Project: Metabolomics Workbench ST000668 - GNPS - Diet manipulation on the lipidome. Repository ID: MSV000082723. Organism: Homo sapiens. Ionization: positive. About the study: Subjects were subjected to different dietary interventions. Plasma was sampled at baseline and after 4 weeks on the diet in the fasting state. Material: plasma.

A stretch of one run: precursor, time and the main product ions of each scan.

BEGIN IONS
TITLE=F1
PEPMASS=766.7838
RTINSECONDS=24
766.7842 43
750.8090 48
668.8098 24
652.8268 18
638.8514 11
594.8727 13
586.8084 29
570.8329 60
554.8544 21
496.8985 11
488.8280 41
472.8540 45
414.8962 12
390.8512 14
332.8936 17
316.9199 45
308.8486 24
300.9454 14
294.8741 17
292.8752 100
234.9159 22
218.9426 17
END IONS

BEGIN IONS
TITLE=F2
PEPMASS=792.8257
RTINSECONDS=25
792.8257 100
766.7853 47
750.8105 43
694.8474 29
612.8471 59
596.8723 55
594.8783 30
586.8029 37
570.8318 55
514.8699 46
512.8736 28
496.8978 35
488.8273 37
472.8531 47
414.8979 33
334.8928 29
332.8930 37
318.9184 32
316.9198 83
292.8750 89
234.9158 49
218.9424 25
END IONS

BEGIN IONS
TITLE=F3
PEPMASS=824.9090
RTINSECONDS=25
824.9111 58
792.8261 89
766.7813 35
694.8467 41
628.8206 40
612.8494 58
596.8732 64
594.8763 40
570.8336 38
514.8714 50
512.8732 32
498.8969 36
496.8992 43
414.8980 33
334.8913 46
332.8940 62
318.9188 45
316.9188 100
300.9451 38
292.8751 40
234.9158 54
218.9422 36
END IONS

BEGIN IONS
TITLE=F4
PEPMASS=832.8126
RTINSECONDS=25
832.8192 47
824.9162 62
792.8309 96
750.8126 36
652.8317 33
628.8235 42
612.8470 52
596.8776 49
570.8337 45
562.9261 47
554.8613 33
496.8977 46
480.9274 49
472.8565 46
464.9516 35
334.8919 39
332.8937 70
318.9194 39
316.9196 100
300.9447 57
292.8741 65
234.9168 60
END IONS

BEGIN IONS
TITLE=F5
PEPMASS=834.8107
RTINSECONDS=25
834.8218 91
832.8161 89
824.9029 61
792.8289 79
766.7981 35
652.8328 47
612.8484 53
596.8799 51
594.8809 36
570.8317 44
562.9280 44
554.8575 41
514.8707 34
496.8988 56
480.9245 47
472.8517 57
414.8956 38
332.8943 70
316.9191 100
300.9448 43
292.8742 92
234.9171 44
END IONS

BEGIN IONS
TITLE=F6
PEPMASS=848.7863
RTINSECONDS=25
848.7896 99
834.8182 60
832.8228 82
824.9112 58
792.8299 51
766.7941 32
750.8063 43
736.8368 35
652.8297 36
596.8757 40
570.8317 72
562.9261 43
554.8558 50
496.9047 50
480.9269 36
472.8558 81
456.8812 32
332.8929 53
316.9214 100
294.8741 36
292.8752 83
234.9178 35
END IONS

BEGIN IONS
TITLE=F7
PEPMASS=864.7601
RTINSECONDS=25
864.7630 71
848.7888 70
834.8219 41
832.8129 33
824.9072 38
766.7859 47
750.8083 48
668.8054 36
652.8352 37
628.8171 34
594.8707 35
586.8099 50
570.8359 99
514.8780 30
496.9006 42
488.8328 50
472.8551 67
414.8992 28
332.8966 46
316.9212 67
292.8748 100
234.9171 43
END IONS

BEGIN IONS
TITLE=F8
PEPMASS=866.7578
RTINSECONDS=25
866.7563 60
864.7701 67
848.7968 50
834.8035 37
832.8196 39
768.7849 33
766.7867 70
750.8055 37
668.8078 43
594.8723 32
586.8085 44
570.8284 83
554.8612 43
512.8713 39
496.8994 48
488.8225 41
472.8539 70
414.8944 33
332.8943 53
316.9207 63
308.8493 39
292.8751 100
END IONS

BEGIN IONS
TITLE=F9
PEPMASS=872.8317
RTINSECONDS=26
872.8317 100
866.7534 29
864.7686 22
774.8543 48
692.8539 31
676.8784 28
668.8088 19
610.8538 21
594.8802 61
578.9015 39
570.8325 24
512.8755 27
496.8991 65
488.8290 21
480.9267 24
472.8543 21
414.8971 33
398.9228 25
332.8936 38
316.9204 74
292.8755 26
234.9168 29
END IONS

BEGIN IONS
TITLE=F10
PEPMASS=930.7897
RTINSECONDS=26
930.7870 29
872.8320 100
864.7626 20
848.7985 19
774.8524 50
766.7844 18
692.8513 30
676.8809 32
652.8383 19
594.8780 54
578.9036 53
570.8331 27
512.8697 32
496.8999 62
480.9284 25
472.8554 19
414.8965 27
398.9197 25
332.8935 40
316.9203 70
292.8749 19
234.9165 28
END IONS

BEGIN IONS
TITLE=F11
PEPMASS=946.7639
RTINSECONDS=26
946.7506 34
930.7881 64
872.8390 100
866.7655 37
864.7580 34
832.8112 49
766.7877 34
750.8189 32
676.8832 26
652.8375 28
610.8512 27
594.8744 65
578.9047 39
570.8368 42
512.8754 25
496.9029 61
472.8548 38
414.8984 34
332.8946 34
316.9192 77
292.8746 43
234.9158 26
END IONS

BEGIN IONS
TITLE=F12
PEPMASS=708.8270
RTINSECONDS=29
693.1819 3
661.1755 8
660.9026 6
610.8562 4
596.8705 4
581.3553 4
581.2273 4
580.9019 6
579.3447 8
578.9044 6
536.8322 6
498.8975 5
480.9235 7
427.1410 4
425.1345 100
398.9188 5
332.8919 6
316.9188 12
300.9488 8
234.9151 9
218.9401 11
176.8737 3
END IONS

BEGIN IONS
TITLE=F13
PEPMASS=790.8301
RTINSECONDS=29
708.7326 4
610.8640 7
581.3228 10
581.2409 13
579.3553 7
496.8986 4
453.1678 19
425.1333 100
414.8877 5
398.9199 8
340.8917 5
334.8920 5
332.8932 10
324.9118 5
318.9121 6
316.9207 20
300.9459 9
284.7958 4
236.9168 5
234.9181 14
218.9424 8
176.8724 6
END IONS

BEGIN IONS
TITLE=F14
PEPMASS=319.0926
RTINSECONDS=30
319.0939 40
317.2543 7
317.2070 5
317.1761 4
317.1569 5
317.1411 13
317.1247 6
317.0993 4
317.0778 10
317.0522 6
316.9214 28
284.1156 5
237.0620 11
236.9225 7
234.9168 26
220.9409 8
219.1738 10
219.0892 5
218.9425 85
160.9007 6
138.9374 30
136.9395 100
END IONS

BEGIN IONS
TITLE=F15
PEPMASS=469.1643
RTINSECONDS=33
469.1595 7
432.2377 18
415.2103 100
397.2013 2
387.1799 4
281.1373 10
135.0804 21
119.0851 18
END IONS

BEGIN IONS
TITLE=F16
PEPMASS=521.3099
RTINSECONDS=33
521.3077 100
500.3762 40
483.3518 22
469.1996 1
469.1611 7
465.3537 3
453.1685 1
447.3467 3
439.2006 2
432.2382 6
429.3364 2
415.2099 36
411.3219 1
409.1620 1
387.1778 1
291.2166 2
233.1781 3
175.1321 4
END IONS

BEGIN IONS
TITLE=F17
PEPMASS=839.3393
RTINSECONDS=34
839.3394 16
521.3090 3
453.1665 100
425.1361 31
END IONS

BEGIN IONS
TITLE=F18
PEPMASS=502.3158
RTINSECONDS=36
502.3150 100
473.2630 54
437.1923 20
88.1132 61
END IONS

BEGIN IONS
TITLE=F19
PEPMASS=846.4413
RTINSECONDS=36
846.4402 41
502.3158 2
432.2365 59
415.2102 100
397.2006 2
295.1175 2
281.1384 11
135.0805 4
119.0858 13
END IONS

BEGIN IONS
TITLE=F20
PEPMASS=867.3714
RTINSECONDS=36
867.3677 39
455.0571 9
454.8802 14
454.7209 18
454.5548 27
454.4100 10
454.3788 10
454.2445 8
454.0593 16
453.1658 100
451.7232 5
END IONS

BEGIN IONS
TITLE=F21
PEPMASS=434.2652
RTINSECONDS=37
417.2169 100
416.2138 3
415.2105 72
283.1432 6
282.1411 4
281.1371 3
137.0858 5
136.0832 12
135.0800 20
121.0919 8
120.0887 31
119.0857 66
END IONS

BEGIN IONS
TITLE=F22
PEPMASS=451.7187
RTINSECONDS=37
434.2401 16
417.2161 100
416.2161 6
415.2099 33
283.1428 5
282.1393 4
137.0849 3
136.0825 7
135.0797 10
120.0892 5
119.0852 7
END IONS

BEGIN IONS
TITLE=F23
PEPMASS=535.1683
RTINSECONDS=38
535.1709 8
516.3301 41
460.2685 70
453.1659 100
437.1902 3
415.2095 44
281.1360 4
END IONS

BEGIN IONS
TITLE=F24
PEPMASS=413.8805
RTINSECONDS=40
255.1226 2
209.0761 6
143.0701 5
135.0804 19
133.0631 12
129.0530 3
120.0952 4
119.0838 100
END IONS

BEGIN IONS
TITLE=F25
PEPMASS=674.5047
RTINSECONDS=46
674.5021 93
657.4744 15
614.1793 5
473.2626 100
387.1916 3
331.1294 3
291.2155 3
233.1737 4
175.1318 6
END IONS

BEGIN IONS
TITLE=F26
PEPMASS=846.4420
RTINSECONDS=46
846.4405 18
674.5024 4
432.2372 46
415.2101 100
281.1380 6
135.0802 2
119.0858 9
END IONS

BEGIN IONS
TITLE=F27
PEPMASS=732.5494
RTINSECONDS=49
732.5452 100
730.2037 1
715.5176 13
465.3389 1
438.1957 2
437.1942 2
415.2112 33
407.3024 1
349.2582 1
291.2167 2
281.1369 2
233.1745 3
175.1324 5
135.0806 2
133.0642 1
119.0857 4
59.0509 1
END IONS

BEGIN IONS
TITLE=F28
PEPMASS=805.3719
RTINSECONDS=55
805.3680 13
437.1935 51
432.2381 7
421.1996 3
415.2109 100
407.1827 2
391.1835 6
391.1594 3
281.1379 16
135.0807 8
133.0644 6
119.0850 4
END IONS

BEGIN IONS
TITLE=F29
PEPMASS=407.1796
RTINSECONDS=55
407.1832 100
399.2141 13
399.1922 30
399.1757 5
343.1324 25
292.9793 9
227.0465 8
175.0120 3
159.1157 2
147.1159 6
135.0807 2
133.0678 5
132.1199 2
END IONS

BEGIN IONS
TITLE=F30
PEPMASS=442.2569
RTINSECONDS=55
442.2564 12
437.1927 100
407.1821 8
397.1975 4
303.1205 2
119.0856 10
END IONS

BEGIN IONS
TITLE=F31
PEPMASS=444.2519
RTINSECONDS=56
444.2562 11
442.2574 23
437.1917 100
407.1814 9
399.1945 4
397.1993 4
343.1274 3
263.1272 3
119.0856 7
END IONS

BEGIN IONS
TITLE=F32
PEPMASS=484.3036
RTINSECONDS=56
484.3046 26
474.2724 38
473.2619 71
467.3684 12
460.2666 100
457.2578 20
449.3642 19
444.2459 7
442.2541 9
439.2487 28
437.1935 37
431.3459 16
415.2111 67
413.3401 10
403.3574 8
281.1360 9
263.1285 24
261.1136 20
161.1320 14
135.0800 7
119.0844 6
88.1133 26
END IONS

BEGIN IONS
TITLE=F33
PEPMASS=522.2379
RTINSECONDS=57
522.2377 15
509.2027 4
505.2196 5
502.3159 97
484.3029 7
474.2754 10
473.2620 14
467.3712 4
466.1729 3
460.2673 16
457.2578 19
449.3606 4
449.1476 100
439.2473 11
437.1931 7
415.2117 12
393.0851 35
337.0227 9
263.1268 10
261.1128 10
260.9912 4
161.1314 7
END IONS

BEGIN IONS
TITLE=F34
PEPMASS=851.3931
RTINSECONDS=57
851.3864 21
522.2392 14
509.2007 6
502.3148 39
484.3036 2
474.2895 3
474.2693 3
473.2643 3
460.2669 6
457.2570 8
453.1659 10
449.1473 86
439.2487 4
437.1916 100
415.2096 4
393.0851 33
337.0241 9
263.1263 3
261.1105 2
260.9900 4
END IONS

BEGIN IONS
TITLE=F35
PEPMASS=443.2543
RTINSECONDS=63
443.2501 24
430.2714 8
398.2157 37
264.1352 10
251.1532 3
251.1270 43
181.0818 5
163.0730 16
133.0662 100
130.9403 14
129.0574 7
120.0859 18
119.1003 4
119.0944 7
119.0836 30
117.0734 9
59.0617 68
END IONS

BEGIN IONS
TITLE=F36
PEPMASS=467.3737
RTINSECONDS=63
443.2654 16
443.2491 5
431.3465 36
430.2639 40
398.2017 27
343.2151 5
264.1321 30
263.1215 14
251.1293 53
163.0752 8
135.0793 9
133.0777 16
133.0646 100
END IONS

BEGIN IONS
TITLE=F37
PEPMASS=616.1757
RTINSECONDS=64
616.1757 100
557.1619 11
542.3882 1
542.3228 30
525.1772 1
524.3098 2
518.3232 16
500.3118 1
498.1492 1
184.0731 5
END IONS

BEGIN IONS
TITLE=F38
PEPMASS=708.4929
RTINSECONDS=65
708.4875 12
676.2363 11
616.4597 4
616.1751 100
557.1623 15
542.3233 11
518.3260 5
498.1522 2
END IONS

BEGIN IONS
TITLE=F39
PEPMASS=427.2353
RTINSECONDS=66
386.2117 12
369.1766 7
313.1194 16
279.1566 12
279.0930 13
237.0655 6
230.2477 12
219.1368 7
219.0949 7
219.0576 10
215.1439 10
209.0796 9
201.1284 6
195.0182 5
191.0658 12
173.1325 5
173.0966 5
167.0312 5
159.1158 5
159.0792 5
149.0230 100
59.0626 23
END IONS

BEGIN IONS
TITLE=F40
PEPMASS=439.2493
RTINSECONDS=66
427.2388 20
369.1743 11
313.1212 34
279.1575 12
279.1054 14
279.0836 10
237.0669 12
230.2515 25
219.1362 18
219.0551 10
215.1403 12
209.0796 13
205.0854 5
201.1254 9
195.0119 5
191.0706 20
173.1313 12
167.0327 6
159.1219 13
149.0227 100
133.0643 9
119.0869 20
END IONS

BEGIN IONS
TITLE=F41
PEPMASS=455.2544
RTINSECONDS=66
455.2505 7
439.2022 18
439.1737 7
429.2398 18
427.2285 6
373.1795 8
369.1987 8
313.1209 28
279.2291 7
279.1567 7
279.0928 22
230.2448 18
219.0536 19
215.1410 17
209.0787 25
201.1246 13
191.0705 19
183.1148 6
173.1284 8
173.0923 14
149.0232 73
59.0623 100
END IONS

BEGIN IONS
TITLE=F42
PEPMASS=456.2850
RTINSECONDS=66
456.2834 64
439.1959 29
427.2315 42
386.2154 48
313.1234 50
279.1087 17
279.0930 30
237.0626 28
230.2476 39
219.1361 26
219.0576 11
215.1441 42
191.0698 10
177.0418 10
173.1281 10
167.0317 12
156.1353 29
149.0229 100
133.1048 13
88.1143 21
59.0682 41
59.0615 34
END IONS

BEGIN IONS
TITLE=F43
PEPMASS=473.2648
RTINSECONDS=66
473.2633 88
456.2849 44
455.2603 8
455.1775 24
439.2580 13
439.1904 17
386.2064 11
373.1737 8
313.1172 22
279.1588 18
279.1103 16
230.2495 13
219.1389 10
219.0925 7
219.0553 10
209.0795 10
191.0695 9
173.0947 9
167.0343 12
156.1371 19
149.0220 23
59.0626 100
END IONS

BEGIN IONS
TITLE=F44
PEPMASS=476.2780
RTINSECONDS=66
473.3642 7
473.3190 13
473.2658 100
473.2208 9
456.2890 36
456.2441 7
455.2547 14
455.1787 7
439.1998 8
439.1590 10
427.2359 24
386.2059 17
373.1885 11
335.2590 19
279.1567 11
279.0957 16
230.2516 10
215.1429 17
209.0807 13
201.1265 8
156.1364 13
149.0227 10
END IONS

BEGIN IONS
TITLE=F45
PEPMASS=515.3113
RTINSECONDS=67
502.3130 76
488.3920 29
488.3529 54
488.2832 36
476.3087 27
476.2821 32
473.2617 100
473.2315 22
471.3275 25
457.2620 40
456.2804 54
455.2567 24
455.1730 19
453.3877 20
439.2479 29
427.2315 23
415.2121 22
279.1567 19
261.1125 20
187.1135 30
161.1339 19
59.0628 27
END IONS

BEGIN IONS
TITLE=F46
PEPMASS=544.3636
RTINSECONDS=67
528.4122 76
515.3839 17
515.3613 29
515.3053 28
511.3876 29
502.3148 100
493.3847 20
488.3600 25
488.3275 13
476.3637 12
476.2883 17
473.2690 66
471.3380 26
457.2852 11
456.2876 42
439.2585 11
415.2027 9
371.2269 9
313.1209 21
184.0717 21
161.1326 12
133.0827 9
END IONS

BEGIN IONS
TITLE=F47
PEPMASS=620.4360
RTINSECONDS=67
620.4297 100
603.4058 20
544.4142 15
544.3578 46
544.3326 32
528.4181 57
528.3149 12
515.3721 36
515.3159 19
511.4052 10
502.3139 54
493.3860 18
488.3544 24
488.3055 12
476.2720 11
473.2609 43
471.3222 15
456.2822 12
439.2517 17
415.2064 10
184.0723 55
133.0850 20
END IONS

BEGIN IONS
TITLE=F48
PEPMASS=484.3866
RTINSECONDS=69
484.3842 34
468.3957 20
468.3552 3
468.3118 80
467.3686 27
449.3664 12
442.2575 44
431.3546 6
419.1833 46
415.3272 7
413.3494 8
403.3609 5
397.2013 100
327.2027 6
279.1570 4
274.2751 100
263.1268 36
256.2616 10
184.0731 45
135.0801 5
133.0853 8
88.1130 13
END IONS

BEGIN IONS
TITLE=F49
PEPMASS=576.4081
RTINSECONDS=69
576.4090 10
559.3829 2
494.3250 100
484.3828 6
476.3159 7
468.3082 12
467.3683 5
449.3667 3
447.2643 2
442.2514 3
431.3452 2
419.1809 6
397.1982 11
311.2592 3
274.2740 9
263.1286 4
184.0737 48
END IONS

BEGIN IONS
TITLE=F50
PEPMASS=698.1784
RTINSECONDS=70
698.1817 7
676.2332 9
656.1708 12
616.1768 100
576.4084 3
557.1649 4
494.3236 15
END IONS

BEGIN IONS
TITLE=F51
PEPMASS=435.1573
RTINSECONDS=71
435.1541 23
397.2950 3
397.2001 100
318.2988 6
301.1414 9
263.1275 31
217.1200 4
207.1013 37
199.1109 9
173.0979 4
171.1142 5
161.0963 5
157.0998 5
156.0949 3
149.0967 5
149.0215 2
145.1003 6
135.0803 30
133.1019 3
133.0662 15
119.0860 2
END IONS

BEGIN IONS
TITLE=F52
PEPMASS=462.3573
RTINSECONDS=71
462.3567 3
440.3553 18
435.1591 46
423.3291 16
409.3049 5
397.2002 100
318.2946 7
301.1394 12
283.1852 5
263.1283 34
256.2610 5
223.1752 5
207.1003 21
205.1608 3
199.1126 4
171.1199 3
161.1005 5
145.0986 4
135.0816 5
133.0667 6
120.0868 4
119.0859 5
END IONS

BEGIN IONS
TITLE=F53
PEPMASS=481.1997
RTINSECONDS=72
481.1956 38
462.3480 5
462.2789 10
440.3484 7
435.1535 37
423.3402 6
423.3195 4
421.1877 4
397.2300 9
397.2003 100
380.3034 5
318.2955 11
301.1387 4
283.1719 8
263.1275 28
223.1675 6
207.1007 18
199.1087 4
177.1180 4
171.1154 6
157.0977 6
133.0675 5
END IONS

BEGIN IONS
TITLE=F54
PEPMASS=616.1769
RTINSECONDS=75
616.1774 100
557.1636 12
542.4247 2
542.3214 27
526.2923 2
525.1783 1
498.1484 1
483.2488 9
385.2743 1
337.2735 2
END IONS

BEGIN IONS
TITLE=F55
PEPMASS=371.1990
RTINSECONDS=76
371.1974 100
215.0839 27
159.0367 8
159.0174 51
147.1143 7
147.0827 4
59.0637 31
57.0775 27
END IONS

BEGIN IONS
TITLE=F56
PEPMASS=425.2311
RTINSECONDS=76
371.1953 100
291.1516 19
215.0827 11
165.0316 4
159.1204 4
159.0358 12
159.0191 36
147.1163 11
135.0795 3
133.0657 62
119.0900 3
60.0809 2
END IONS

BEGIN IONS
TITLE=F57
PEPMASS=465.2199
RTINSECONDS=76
465.2157 44
425.3563 26
425.3382 36
405.1754 24
405.1634 25
371.1974 100
275.1476 8
233.2269 2
233.1321 7
219.0814 12
215.0845 18
203.1475 2
177.1256 2
159.0358 6
159.0209 36
157.1044 4
147.1109 4
147.0809 13
141.0900 14
135.0767 4
133.0667 56
129.0838 4
END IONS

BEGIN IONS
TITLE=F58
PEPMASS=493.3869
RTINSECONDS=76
493.3889 12
488.3518 20
488.2997 86
482.4100 16
482.3247 83
482.2051 24
478.3204 37
478.2950 32
465.2228 63
415.2065 21
405.1682 20
371.1991 28
337.2729 52
309.1688 19
291.1594 19
249.1126 100
233.1183 12
231.1024 31
184.0735 34
177.1270 18
135.0810 16
133.0652 72
END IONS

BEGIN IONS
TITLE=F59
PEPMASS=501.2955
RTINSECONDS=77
501.2912 47
493.3830 15
493.3071 8
488.2990 42
482.3217 40
478.3068 38
471.3386 9
465.3588 19
465.2263 38
425.3391 14
425.2321 13
415.2200 12
405.1648 16
371.1995 39
337.2747 41
309.1744 19
291.1576 17
249.1115 56
231.1026 22
184.0729 20
133.0648 21
59.0621 100
END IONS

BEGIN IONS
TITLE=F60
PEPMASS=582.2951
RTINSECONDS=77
582.2960 36
566.3218 98
558.2949 75
544.3394 100
526.3307 9
523.2209 10
516.3023 2
507.2472 51
499.2209 19
383.2565 3
361.2779 3
184.0742 4
146.9830 3
END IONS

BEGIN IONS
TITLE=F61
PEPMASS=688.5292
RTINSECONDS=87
688.5215 100
686.3169 1
671.4949 2
503.3067 16
496.3397 15
478.3289 1
459.2798 1
415.2545 1
221.1390 1
184.0731 6
177.1116 3
133.0856 4
89.0609 1
END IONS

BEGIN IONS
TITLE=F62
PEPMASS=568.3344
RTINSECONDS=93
568.3361 50
546.3546 100
528.3430 6
521.3443 10
520.3401 3
509.2623 17
184.0728 17
END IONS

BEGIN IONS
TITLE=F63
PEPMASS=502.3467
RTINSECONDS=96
502.3472 100
500.7473 1
485.3468 13
485.2881 2
484.2804 2
443.2737 25
399.2474 3
361.2729 2
359.2057 5
319.2816 2
313.2742 4
299.2573 1
291.2303 2
247.2035 1
189.1634 1
179.0277 1
177.1116 1
165.0899 1
161.0173 1
133.0855 1
121.0644 1
104.1076 1
END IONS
